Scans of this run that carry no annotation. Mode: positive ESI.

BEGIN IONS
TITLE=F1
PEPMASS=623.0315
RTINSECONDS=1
146.003 8
149.944 8
186.962 8
199.074 9
202.163 9
227.963 9
274.928 15
312.851 8
331.949 16
374.031 8
391.970 8
393.977 14
394.971 8
413.975 15
455.979 16
475.995 16
477.988 46
540.005 100
541.005 12
558.018 13
559.014 9
623.031 72
END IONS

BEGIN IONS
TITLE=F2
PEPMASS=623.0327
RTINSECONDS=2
267.940 19
269.928 11
301.963 10
321.083 11
332.952 11
333.948 15
351.967 11
393.970 20
405.431 10
413.973 14
435.986 16
455.990 18
457.980 19
475.994 30
477.991 30
478.952 10
519.988 10
540.007 72
541.001 14
558.016 38
619.094 11
623.032 100
END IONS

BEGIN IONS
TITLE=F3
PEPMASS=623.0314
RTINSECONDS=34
91.997 14
202.969 14
265.948 14
274.928 13
286.935 13
289.942 22
331.952 16
351.958 22
393.969 29
394.045 13
395.973 13
413.975 21
415.973 29
416.030 14
416.953 13
434.965 13
455.982 17
475.994 38
477.991 45
540.006 85
558.020 33
623.029 100
END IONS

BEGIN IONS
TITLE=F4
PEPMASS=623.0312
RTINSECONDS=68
123.996 11
188.006 10
232.987 11
253.320 11
268.933 13
271.933 11
331.953 13
351.963 15
353.954 15
354.934 11
393.973 10
395.969 10
413.969 26
415.981 15
455.704 11
461.023 11
476.001 20
477.993 47
540.006 91
541.009 20
558.014 33
623.030 100
END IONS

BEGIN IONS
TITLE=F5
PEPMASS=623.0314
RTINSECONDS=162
146.001 13
250.904 14
305.049 19
324.118 12
327.174 12
391.980 18
411.998 16
413.972 25
415.970 18
433.002 12
455.983 23
465.027 15
476.955 13
477.986 32
492.227 12
495.978 12
519.995 16
540.005 100
541.009 30
542.005 13
558.019 23
623.033 81
END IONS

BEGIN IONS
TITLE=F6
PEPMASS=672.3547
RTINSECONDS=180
86.092 9
123.055 11
197.128 16
198.125 13
203.108 9
215.137 10
226.119 27
235.104 11
241.079 10
243.911 11
244.130 14
261.160 10
262.108 16
269.158 10
279.094 10
299.127 10
318.086 12
359.154 100
360.159 14
458.216 10
459.224 11
515.147 11
END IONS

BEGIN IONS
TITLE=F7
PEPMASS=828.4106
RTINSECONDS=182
87.091 18
213.075 17
242.148 24
243.126 14
254.997 13
259.143 14
272.127 16
310.220 17
341.222 22
353.186 17
368.234 13
373.182 15
453.140 13
453.171 13
471.183 15
472.170 13
488.198 100
489.206 17
579.741 13
587.262 32
788.382 13
828.417 21
END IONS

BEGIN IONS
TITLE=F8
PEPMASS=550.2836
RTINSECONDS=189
84.079 17
136.072 23
147.080 18
159.076 13
197.125 14
203.098 14
205.098 24
211.143 32
219.126 13
229.158 19
244.130 100
245.130 14
247.173 15
263.114 13
279.144 14
330.160 20
334.134 17
347.053 14
348.187 14
379.267 13
504.256 16
505.248 13
END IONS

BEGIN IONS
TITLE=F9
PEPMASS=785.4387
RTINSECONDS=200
184.117 13
186.124 11
193.892 13
212.113 10
217.084 12
226.119 21
262.105 12
273.119 10
277.144 11
304.126 10
310.210 20
327.156 14
328.224 15
359.155 100
360.161 11
364.042 12
391.272 10
399.293 18
409.281 38
485.204 11
771.274 10
782.358 15
END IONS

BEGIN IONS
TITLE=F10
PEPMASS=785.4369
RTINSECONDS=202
162.061 8
183.091 9
189.089 8
197.123 8
198.144 8
201.130 7
227.176 12
229.156 11
250.163 9
262.104 9
283.280 8
328.219 12
348.142 9
359.155 100
360.154 14
366.066 8
404.122 10
410.277 7
427.287 11
428.289 10
603.289 8
653.412 8
END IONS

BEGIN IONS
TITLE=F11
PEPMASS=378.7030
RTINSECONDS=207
106.063 47
110.068 34
114.039 40
127.051 62
146.057 35
159.090 35
172.048 33
173.069 58
178.085 100
200.036 29
206.080 64
213.063 34
233.094 49
247.077 39
249.084 39
267.133 36
285.121 36
287.084 45
290.086 30
301.128 32
302.088 29
333.088 69
END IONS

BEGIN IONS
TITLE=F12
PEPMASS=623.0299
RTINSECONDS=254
187.124 8
190.983 9
236.918 9
248.985 8
283.153 9
290.855 9
347.938 9
386.232 8
393.970 10
395.965 10
396.868 8
403.105 8
413.978 15
455.990 14
475.987 12
477.990 29
540.005 54
542.282 8
557.877 9
558.014 24
559.017 11
623.031 100
END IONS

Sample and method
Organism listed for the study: Homo sapiens
Mass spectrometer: maXis
Preparation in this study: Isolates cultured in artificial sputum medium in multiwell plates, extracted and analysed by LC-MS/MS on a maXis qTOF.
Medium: artificial sputum medium
Material: culture
Data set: CF Strains ASM Media
